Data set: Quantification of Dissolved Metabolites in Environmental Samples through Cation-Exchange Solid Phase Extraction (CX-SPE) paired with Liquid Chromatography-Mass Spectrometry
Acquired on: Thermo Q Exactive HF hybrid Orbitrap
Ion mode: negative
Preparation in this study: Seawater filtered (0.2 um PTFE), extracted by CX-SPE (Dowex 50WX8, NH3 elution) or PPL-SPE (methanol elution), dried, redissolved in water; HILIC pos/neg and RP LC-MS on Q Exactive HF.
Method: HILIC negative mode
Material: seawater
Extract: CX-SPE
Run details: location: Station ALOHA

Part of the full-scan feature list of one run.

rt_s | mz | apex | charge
294 | 158.047 | 7.9e4 | -
294 | 191.094 | 7.6e4 | -
294 | 239.106 | 7.4e4 | -
294 | 224.804 | 7.0e4 | -
294 | 211.074 | 6.4e4 | -
294 | 117.019 | 6.4e4 | -
294 | 226.801 | 6.2e4 | -
294 | 223.074 | 6.1e4 | -
294 | 117.045 | 5.8e4 | -
294 | 164.046 | 5.6e4 | -
294 | 230.105 | 5.5e4 | -
294 | 200.057 | 5.2e4 | -
294 | 215.093 | 5.0e4 | -
294 | 149.083 | 5.0e4 | -
295 | 110.035 | 4.4e5 | -
295 | 123.056 | 4.2e5 | -
295 | 82.029 | 4.2e5 | -
295 | 66.009 | 3.5e5 | -
295 | 111.055 | 3.5e5 | -
295 | 108.019 | 2.5e5 | -
295 | 123.067 | 2.4e5 | -
295 | 65.997 | 2.3e5 | -
295 | 97.040 | 2.0e5 | -
295 | 134.072 | 2.0e5 | -
295 | 67.029 | 1.7e5 | -
295 | 121.040 | 1.6e5 | -
295 | 160.062 | 1.3e5 | -
295 | 140.046 | 8.7e4 | -
295 | 147.031 | 7.3e4 | -
295 | 137.046 | 6.9e4 | -
295 | 229.084 | 6.6e4 | -
295 | 150.030 | 5.5e4 | -
295 | 93.045 | 5.5e4 | -
295 | 176.057 | 5.1e4 | -
296 | 167.053 | 1.4e5 | -
297 | 313.932 | 9.4e4 | -
297 | 228.034 | 8.5e4 | -
298 | 235.954 | 3.0e5 | -
299 | 61.027 | 7.6e4 | -
301 | 443.644 | 5.4e4 | -
302 | 123.067 | 1.3e5 | -
302 | 104.024 | 9.0e4 | -
302 | 61.116 | 1.6e5 | -
302 | 251.032 | 1.4e5 | -
302 | 318.738 | 1.3e5 | -
303 | 316.740 | 2.8e5 | -
303 | 94.029 | 1.6e5 | -
305 | 215.838 | 1.0e5 | -
305 | 251.823 | 8.0e4 | -
306 | 62.114 | 1.5e5 | -
307 | 66.009 | 2.0e5 | -
307 | 186.905 | 1.6e5 | -
307 | 61.002 | 1.5e5 | -
308 | 242.050 | 1.3e5 | -
308 | 61.961 | 8.2e4 | -
308 | 188.904 | 7.1e4 | -
308 | 444.200 | 5.7e4 | -
308 | 190.503 | 5.3e4 | -
309 | 61.027 | 8.4e4 | -
309 | 148.113 | 5.5e4 | -
310 | 243.900 | 7.2e4 | -
310 | 136.891 | 5.3e4 | -
311 | 90.009 | 2.3e5 | -
311 | 134.894 | 1.4e5 | -
311 | 61.951 | 1.4e5 | -
312 | 161.913 | 3.3e5 | -
312 | 108.019 | 1.8e5 | -
312 | 223.872 | 1.0e5 | -
312 | 115.920 | 1.0e5 | -
312 | 297.154 | 8.1e4 | -
312 | 293.761 | 6.5e4 | -
312 | 101.980 | 6.3e4 | -
313 | 183.037 | 1.6e5 | -
313 | 61.017 | 1.4e5 | -
313 | 231.944 | 1.1e5 | -
313 | 209.949 | 6.7e4 | -
314 | 250.892 | 3.2e5 | -
314 | 515.175 | 1.7e5 | -
314 | 328.156 | 5.4e4 | -
315 | 227.161 | 1.4e5 | -
315 | 358.055 | 8.5e4 | -
315 | 163.062 | 3.9e5 | -
315 | 118.040 | 3.5e5 | -
315 | 186.078 | 2.8e5 | -
315 | 122.035 | 2.1e5 | -
315 | 138.067 | 2.0e5 | -
315 | 107.037 | 1.5e5 | -
315 | 189.078 | 1.4e5 | -
315 | 88.003 | 1.2e5 | -
315 | 221.875 | 1.2e5 | -
315 | 174.495 | 9.3e4 | -
315 | 99.055 | 5.8e4 | -
315 | 268.029 | 5.1e4 | -
316 | 212.002 | 1.3e5 | -
316 | 112.014 | 7.1e4 | -
317 | 143.107 | 2.1e5 | -
317 | 112.998 | 8.8e4 | -
317 | 265.149 | 7.8e4 | -
318 | 178.081 | 4.1e5 | -
318 | 201.510 | 1.2e5 | -
319 | 313.932 | 1.0e5 | -
319 | 164.071 | 7.4e4 | -
320 | 135.097 | 3.6e5 | 1
320 | 390.176 | 1.5e5 | -
320 | 149.076 | 5.3e4 | -
321 | 137.940 | 2.3e5 | -
321 | 122.035 | 1.4e5 | -
321 | 190.503 | 9.6e4 | -
321 | 251.998 | 7.7e4 | -
321 | 61.036 | 7.1e4 | -
321 | 61.003 | 6.4e4 | -
321 | 88.039 | 5.6e4 | -
321 | 211.277 | 5.0e4 | -
323 | 244.029 | 1.3e5 | -
323 | 156.056 | 8.8e4 | -
324 | 190.002 | 3.9e5 | -
324 | 189.078 | 1.7e5 | -
324 | 172.062 | 1.7e5 | -
324 | 117.055 | 1.2e5 | -
324 | 216.089 | 1.0e5 | -
324 | 201.078 | 1.0e5 | -
324 | 172.121 | 9.9e4 | -
324 | 224.093 | 8.5e4 | -
324 | 120.019 | 6.8e4 | -
324 | 159.031 | 5.3e4 | -
324 | 257.240 | 5.1e4 | -
324 | 258.922 | 4.9e4 | -
325 | 183.008 | 1.4e5 | -
325 | 127.076 | 5.0e4 | -
326 | 163.062 | 3.6e5 | 1
326 | 122.035 | 2.5e5 | -
326 | 66.009 | 2.5e5 | -
326 | 173.083 | 1.9e5 | -
326 | 108.056 | 1.7e5 | -
326 | 134.072 | 1.3e5 | -
326 | 76.987 | 8.5e4 | -
326 | 94.040 | 6.1e4 | -
326 | 137.046 | 5.5e4 | -
326 | 146.046 | 5.4e4 | -
327 | 159.067 | 3.1e5 | -
327 | 186.078 | 2.9e5 | -
327 | 90.009 | 2.5e5 | -
327 | 123.067 | 2.4e5 | -
327 | 162.078 | 1.7e5 | -
327 | 108.019 | 1.7e5 | -
327 | 116.024 | 1.5e5 | -
327 | 149.046 | 1.4e5 | -
327 | 202.073 | 1.3e5 | -
327 | 190.073 | 1.3e5 | -
327 | 160.062 | 1.2e5 | -
327 | 225.089 | 1.2e5 | -
327 | 119.061 | 1.1e5 | -
327 | 200.094 | 1.1e5 | -
327 | 196.065 | 1.1e5 | -
327 | 109.051 | 1.0e5 | -
327 | 183.067 | 1.0e5 | -
327 | 135.056 | 1.0e5 | -
327 | 104.024 | 1.0e5 | -
327 | 148.062 | 9.1e4 | -
327 | 119.024 | 9.0e4 | -
327 | 188.094 | 8.5e4 | -
327 | 158.072 | 8.2e4 | -
327 | 133.059 | 8.2e4 | -
327 | 142.040 | 7.9e4 | -
327 | 108.039 | 7.9e4 | -
327 | 158.046 | 7.9e4 | -
327 | 174.067 | 7.8e4 | -
327 | 204.089 | 7.8e4 | -
327 | 134.059 | 7.0e4 | -
327 | 203.093 | 6.6e4 | -
327 | 255.100 | 5.8e4 | -
327 | 176.082 | 5.6e4 | -
327 | 117.020 | 5.2e4 | -
327 | 114.067 | 5.1e4 | -
327 | 84.044 | 5.0e4 | -
328 | 141.001 | 1.5e5 | -
328 | 167.053 | 1.4e5 | -
328 | 228.034 | 1.4e5 | -
328 | 61.027 | 6.8e4 | -
329 | 89.013 | 1.7e5 | -
329 | 210.079 | 1.3e5 | -
329 | 160.051 | 1.3e5 | -
329 | 228.089 | 9.1e4 | -
329 | 212.132 | 7.9e4 | -
329 | 239.106 | 7.7e4 | -
329 | 227.159 | 6.2e4 | -
329 | 200.173 | 5.3e4 | -
329 | 187.098 | 5.0e4 | -
329 | 182.046 | 4.8e4 | -
329 | 238.128 | 7.9e4 | -
329 | 143.071 | 6.4e4 | -
330 | 61.017 | 1.3e5 | -
330 | 283.629 | 5.7e4 | -
330 | 194.013 | 5.5e4 | -
331 | 167.053 | 1.1e5 | -
332 | 212.018 | 7.0e4 | -
333 | 132.867 | 1.4e5 | -
333 | 229.018 | 9.4e4 | -
333 | 258.045 | 9.2e4 | -
333 | 110.939 | 5.2e4 | -
